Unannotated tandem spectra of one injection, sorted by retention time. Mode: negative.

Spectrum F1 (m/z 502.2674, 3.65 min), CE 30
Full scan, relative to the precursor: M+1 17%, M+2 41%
Dominant (over 60%): 360.0210 | Major (25 to 60%): 126.0165

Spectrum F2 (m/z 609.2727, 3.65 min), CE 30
Dominant (over 60%): 549.2493 | Major (25 to 60%): 485.2607 | Minor (5 to 25%): 538.5510, 549.2806

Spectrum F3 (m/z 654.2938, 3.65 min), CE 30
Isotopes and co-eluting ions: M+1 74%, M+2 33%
Dominant (over 60%): 594.2684 | Major (25 to 60%): 594.2474, 594.3038, 654.2875

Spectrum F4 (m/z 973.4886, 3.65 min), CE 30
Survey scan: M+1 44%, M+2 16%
Dominant (over 60%): 856.4518 | Minor (5 to 25%): 929.4680

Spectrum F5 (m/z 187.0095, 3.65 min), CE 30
Dominant (over 60%): 59.0151 | Major (25 to 60%): 97.0188, 99.0107 | Minor (5 to 25%): 45.0025

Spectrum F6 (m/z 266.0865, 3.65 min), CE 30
Dominant (over 60%): 96.9602 | Major (25 to 60%): 150.0395 | Minor (5 to 25%): 133.0213, 176.0574

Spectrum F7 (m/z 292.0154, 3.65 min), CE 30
Dominant (over 60%): 137.9908, 230.9990 | Major (25 to 60%): 61.9914 | Minor (5 to 25%): 119.9800

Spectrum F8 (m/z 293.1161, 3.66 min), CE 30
Dominant (over 60%): 230.9996 | Major (25 to 60%): 120.9747, 138.9879 | Minor (5 to 25%): 42.9990, 87.0536, 120.9819, 129.0681, 215.9736 | Trace (up to 5%): 101.0376

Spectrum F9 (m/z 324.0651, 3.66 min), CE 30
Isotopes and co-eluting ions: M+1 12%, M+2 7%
Dominant (over 60%): 139.0333 | Major (25 to 60%): 124.0403, 136.0410, 151.0244, 220.0591 | Minor (5 to 25%): 57.9764, 97.9985, 98.0061, 99.0452, 112.0088, 113.0180, 157.0423, 183.0531, 189.0337, 204.0532, 232.0570, 232.0688

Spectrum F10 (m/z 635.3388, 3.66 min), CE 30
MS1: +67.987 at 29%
Dominant (over 60%): 635.3420 | Major (25 to 60%): 485.2741, 591.3171 | Minor (5 to 25%): 59.0137 | Trace (up to 5%): 152.9941

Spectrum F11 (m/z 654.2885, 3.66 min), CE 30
Dominant (over 60%): 538.2465, 594.2448, 594.2726, 654.2975 | Major (25 to 60%): 280.0096, 538.2274 | Minor (5 to 25%): 261.9937, 507.2309, 507.2641

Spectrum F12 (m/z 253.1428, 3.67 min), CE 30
Dominant (over 60%): 61.9880, 129.0208, 130.0222, 174.9403

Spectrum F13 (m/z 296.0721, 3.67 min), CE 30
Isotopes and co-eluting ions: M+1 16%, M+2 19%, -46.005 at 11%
Dominant (over 60%): 61.9892

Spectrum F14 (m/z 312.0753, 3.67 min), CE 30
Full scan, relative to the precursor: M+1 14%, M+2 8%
Dominant (over 60%): 280.0475 | Minor (5 to 25%): 79.9574, 80.9658, 142.0525, 148.0108, 196.0273, 250.0321, 312.0775 | Trace (up to 5%): 120.9948, 136.9957, 137.9879, 164.0035, 178.0170, 178.0302, 220.0249, 252.0567

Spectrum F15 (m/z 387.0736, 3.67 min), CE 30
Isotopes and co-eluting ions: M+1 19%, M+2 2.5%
Dominant (over 60%): 215.0383 | Major (25 to 60%): 200.0112, 387.0741 | Minor (5 to 25%): 59.0133, 61.9903, 129.0225, 156.0057, 171.0281, 241.0508, 257.0419, 282.0625, 369.0545 | Trace (up to 5%): 43.0020, 61.0098, 129.0139, 138.0011, 214.0360

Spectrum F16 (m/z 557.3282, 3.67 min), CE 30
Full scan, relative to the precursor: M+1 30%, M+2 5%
Dominant (over 60%): 557.3290 | Major (25 to 60%): 527.3257 | Trace (up to 5%): 243.1534, 243.1718, 317.0043, 330.2032, 539.3104, 539.3298

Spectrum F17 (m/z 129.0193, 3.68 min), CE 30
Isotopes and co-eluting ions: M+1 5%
Dominant (over 60%): 41.9996

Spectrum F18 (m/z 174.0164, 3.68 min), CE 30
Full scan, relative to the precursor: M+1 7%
Dominant (over 60%): 137.9356 | Major (25 to 60%): 61.9882, 88.0000 | Minor (5 to 25%): 61.9915

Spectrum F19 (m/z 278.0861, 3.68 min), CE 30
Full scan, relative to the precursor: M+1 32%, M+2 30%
Dominant (over 60%): 61.9884, 98.0268

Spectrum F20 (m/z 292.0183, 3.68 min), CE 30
Dominant (over 60%): 119.9852, 188.0364 | Minor (5 to 25%): 61.9896, 137.9906, 230.9928

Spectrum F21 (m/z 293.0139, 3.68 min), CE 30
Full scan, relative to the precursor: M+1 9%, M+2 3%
Dominant (over 60%): 230.9979 | Major (25 to 60%): 120.9774, 138.9877 | Minor (5 to 25%): 43.0000, 138.0163, 171.9822, 215.9675 | Trace (up to 5%): 42.0019, 143.9878, 194.0070, 277.9958

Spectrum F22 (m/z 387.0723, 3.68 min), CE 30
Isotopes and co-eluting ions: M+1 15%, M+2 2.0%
Dominant (over 60%): 215.0374 | Major (25 to 60%): 171.0314, 200.0127, 369.0620 | Minor (5 to 25%): 61.9885, 129.0193, 137.9978, 153.0194, 156.0092, 189.0490, 387.0781 | Trace (up to 5%): 113.9973, 139.0359, 174.0162, 257.0488

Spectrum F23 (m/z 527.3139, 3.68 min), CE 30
Dominant (over 60%): 527.3102 | Major (25 to 60%): 467.2743

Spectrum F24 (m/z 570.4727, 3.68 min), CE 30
Dominant (over 60%): 152.9926 | Major (25 to 60%): 483.2448, 483.2625

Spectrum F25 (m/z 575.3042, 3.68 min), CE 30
Dominant (over 60%): 153.0000 | Major (25 to 60%): 488.2953 | Minor (5 to 25%): 253.0875, 488.2621

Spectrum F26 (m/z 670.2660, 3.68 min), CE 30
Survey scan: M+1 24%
Dominant (over 60%): 670.2623 | Major (25 to 60%): 295.9837 | Minor (5 to 25%): 554.2303, 610.2546

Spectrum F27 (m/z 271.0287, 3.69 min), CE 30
Dominant (over 60%): 79.9617, 96.9599

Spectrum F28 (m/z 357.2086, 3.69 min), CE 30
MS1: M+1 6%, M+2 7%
Dominant (over 60%): 59.0143

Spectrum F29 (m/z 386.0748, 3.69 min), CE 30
Dominant (over 60%): 214.0412 | Minor (5 to 25%): 59.0127, 61.9903

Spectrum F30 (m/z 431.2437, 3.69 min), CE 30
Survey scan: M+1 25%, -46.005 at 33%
Dominant (over 60%): 130.0841, 431.2411 | Minor (5 to 25%): 61.9890

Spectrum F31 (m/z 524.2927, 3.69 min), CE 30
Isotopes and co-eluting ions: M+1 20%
Dominant (over 60%): 437.2759 | Major (25 to 60%): 152.9915

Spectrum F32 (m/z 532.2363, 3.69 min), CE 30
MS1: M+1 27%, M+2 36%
Dominant (over 60%): 502.2309 | Minor (5 to 25%): 59.0159

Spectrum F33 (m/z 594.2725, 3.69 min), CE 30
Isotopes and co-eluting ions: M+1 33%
Dominant (over 60%): 594.2791 | Major (25 to 60%): 558.3314 | Minor (5 to 25%): 152.9976, 280.0220, 507.2526 | Trace (up to 5%): 261.9918, 280.0082, 534.2453

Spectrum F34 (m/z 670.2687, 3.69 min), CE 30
Dominant (over 60%): 670.2716 | Major (25 to 60%): 295.9862 | Minor (5 to 25%): 554.1976, 610.2392 | Trace (up to 5%): 554.2323, 610.2172

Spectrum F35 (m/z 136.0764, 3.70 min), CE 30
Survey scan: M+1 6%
Dominant (over 60%): 106.0415

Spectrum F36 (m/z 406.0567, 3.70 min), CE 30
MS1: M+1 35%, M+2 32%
Dominant (over 60%): 44.9979

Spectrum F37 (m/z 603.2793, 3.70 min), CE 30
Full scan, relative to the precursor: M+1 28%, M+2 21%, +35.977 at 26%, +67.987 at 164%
Dominant (over 60%): 603.2799 | Minor (5 to 25%): 490.2433, 559.2901

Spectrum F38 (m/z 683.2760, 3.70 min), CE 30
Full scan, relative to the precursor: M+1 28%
Dominant (over 60%): 603.2768 | Minor (5 to 25%): 647.3101, 647.3485

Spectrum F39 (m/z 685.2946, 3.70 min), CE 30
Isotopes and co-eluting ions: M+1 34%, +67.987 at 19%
Dominant (over 60%): 603.2575, 647.2932 | Major (25 to 60%): 61.9890, 603.2790, 605.2892 | Minor (5 to 25%): 605.2643, 649.3137

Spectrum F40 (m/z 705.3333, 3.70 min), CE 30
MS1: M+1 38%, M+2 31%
Dominant (over 60%): 289.1807, 415.1494 | Minor (5 to 25%): 89.0226, 161.1350, 235.0834, 397.1245, 397.1421 | Trace (up to 5%): 161.0500, 179.0550, 253.0959, 271.1666, 271.1827

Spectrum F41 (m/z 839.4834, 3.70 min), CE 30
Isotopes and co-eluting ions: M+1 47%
Dominant (over 60%): 795.4506, 839.4809 | Major (25 to 60%): 795.4763, 795.5010

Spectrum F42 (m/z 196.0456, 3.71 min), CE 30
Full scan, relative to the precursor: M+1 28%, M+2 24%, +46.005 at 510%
Dominant (over 60%): 59.0164, 136.0750 | Minor (5 to 25%): 66.0120

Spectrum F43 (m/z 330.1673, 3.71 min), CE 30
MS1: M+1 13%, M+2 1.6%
Dominant (over 60%): 257.9213 | Major (25 to 60%): 130.0880 | Minor (5 to 25%): 61.9923

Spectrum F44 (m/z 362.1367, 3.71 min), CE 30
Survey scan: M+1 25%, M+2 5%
Dominant (over 60%): 110.0250, 148.0455, 184.1084

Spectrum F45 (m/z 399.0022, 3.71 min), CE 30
Dominant (over 60%): 298.9897 | Major (25 to 60%): 151.0261, 159.0190, 201.0217, 316.9392 | Minor (5 to 25%): 217.0098

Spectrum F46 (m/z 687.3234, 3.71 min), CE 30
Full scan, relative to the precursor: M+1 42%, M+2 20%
Dominant (over 60%): 289.1880, 397.1321, 415.1384 | Major (25 to 60%): 235.0800, 271.1582, 415.1542, 605.2845 | Minor (5 to 25%): 287.0779, 289.1681, 687.3231

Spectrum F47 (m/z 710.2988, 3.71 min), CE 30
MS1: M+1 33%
Dominant (over 60%): 603.2723 | Major (25 to 60%): 61.9897, 692.2525 | Minor (5 to 25%): 557.3449, 606.2913

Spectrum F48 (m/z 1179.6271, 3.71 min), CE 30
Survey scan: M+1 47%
Dominant (over 60%): 1119.6217 | Major (25 to 60%): 1119.5913 | Minor (5 to 25%): 1119.7098

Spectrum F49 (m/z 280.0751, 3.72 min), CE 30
Dominant (over 60%): 61.9886, 79.9592 | Major (25 to 60%): 80.9647, 200.0847, 249.0251

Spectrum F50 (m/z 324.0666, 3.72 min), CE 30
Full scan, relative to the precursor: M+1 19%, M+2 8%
Dominant (over 60%): 139.0326 | Major (25 to 60%): 97.9966, 113.0170, 136.0386, 151.0206, 205.0331, 217.0309, 220.0586, 232.0540 | Minor (5 to 25%): 57.9767, 97.0320, 122.0612, 124.0408, 154.0431, 157.0397, 166.0527, 183.0253, 192.0699, 204.0649, 216.0797, 250.0639, 296.0605

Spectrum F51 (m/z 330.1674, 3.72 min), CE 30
Dominant (over 60%): 130.0909 | Major (25 to 60%): 58.0314, 61.9878 | Minor (5 to 25%): 224.0333

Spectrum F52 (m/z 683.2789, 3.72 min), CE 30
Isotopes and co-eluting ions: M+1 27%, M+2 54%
Dominant (over 60%): 603.2717 | Major (25 to 60%): 647.3076 | Minor (5 to 25%): 320.1224, 603.2251 | Trace (up to 5%): 585.2577, 683.2858

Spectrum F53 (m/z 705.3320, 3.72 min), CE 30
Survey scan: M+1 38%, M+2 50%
Dominant (over 60%): 289.1828, 415.1482 | Major (25 to 60%): 397.1328, 603.2900, 705.3294 | Minor (5 to 25%): 89.0225, 113.0233, 143.0278, 227.1823, 235.0757, 245.1869, 289.1679

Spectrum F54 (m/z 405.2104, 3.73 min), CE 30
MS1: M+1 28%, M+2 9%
Dominant (over 60%): 59.0151, 164.0682, 257.1523, 361.2199

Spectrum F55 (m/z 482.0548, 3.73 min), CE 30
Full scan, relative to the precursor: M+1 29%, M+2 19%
Dominant (over 60%): 348.0382 | Major (25 to 60%): 61.9895, 220.0551, 348.0199

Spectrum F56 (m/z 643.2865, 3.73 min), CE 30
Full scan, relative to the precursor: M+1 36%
Dominant (over 60%): 643.2953 | Trace (up to 5%): 152.9935, 241.0126, 283.2426, 315.0504, 327.2404, 599.3918

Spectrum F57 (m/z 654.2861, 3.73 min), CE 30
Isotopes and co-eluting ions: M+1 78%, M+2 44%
Dominant (over 60%): 594.2693 | Major (25 to 60%): 643.3074 | Minor (5 to 25%): 261.9996, 280.0174, 580.4109, 654.2878

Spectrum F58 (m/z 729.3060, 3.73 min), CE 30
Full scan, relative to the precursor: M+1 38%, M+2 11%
Dominant (over 60%): 625.2657, 647.3356, 697.3628 | Major (25 to 60%): 647.3045, 669.2872

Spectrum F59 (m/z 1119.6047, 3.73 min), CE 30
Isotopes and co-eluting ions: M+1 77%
Dominant (over 60%): 843.4093, 1119.6016 | Major (25 to 60%): 861.4095 | Minor (5 to 25%): 541.1842, 817.3539, 817.3781

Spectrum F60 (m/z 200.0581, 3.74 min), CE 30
Dominant (over 60%): 61.9882

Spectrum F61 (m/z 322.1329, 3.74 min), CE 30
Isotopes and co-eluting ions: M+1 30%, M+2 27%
Dominant (over 60%): 41.9987

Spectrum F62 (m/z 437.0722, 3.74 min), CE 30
Dominant (over 60%): 401.2471 | Major (25 to 60%): 112.9882, 347.0964 | Minor (5 to 25%): 61.9884, 61.9931

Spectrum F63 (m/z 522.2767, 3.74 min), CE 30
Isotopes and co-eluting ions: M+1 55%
Dominant (over 60%): 152.9951, 435.2506 | Minor (5 to 25%): 78.9584, 171.0055

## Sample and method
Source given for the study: Galaxea fascicularis, Clavularia inflata
MS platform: ABI Sciex 6600 TripleTOF
Time: 72 h
Treatment: heat stress (33 °C)
Method: HILIC, negative mode
Material: whole coral holobiont
Run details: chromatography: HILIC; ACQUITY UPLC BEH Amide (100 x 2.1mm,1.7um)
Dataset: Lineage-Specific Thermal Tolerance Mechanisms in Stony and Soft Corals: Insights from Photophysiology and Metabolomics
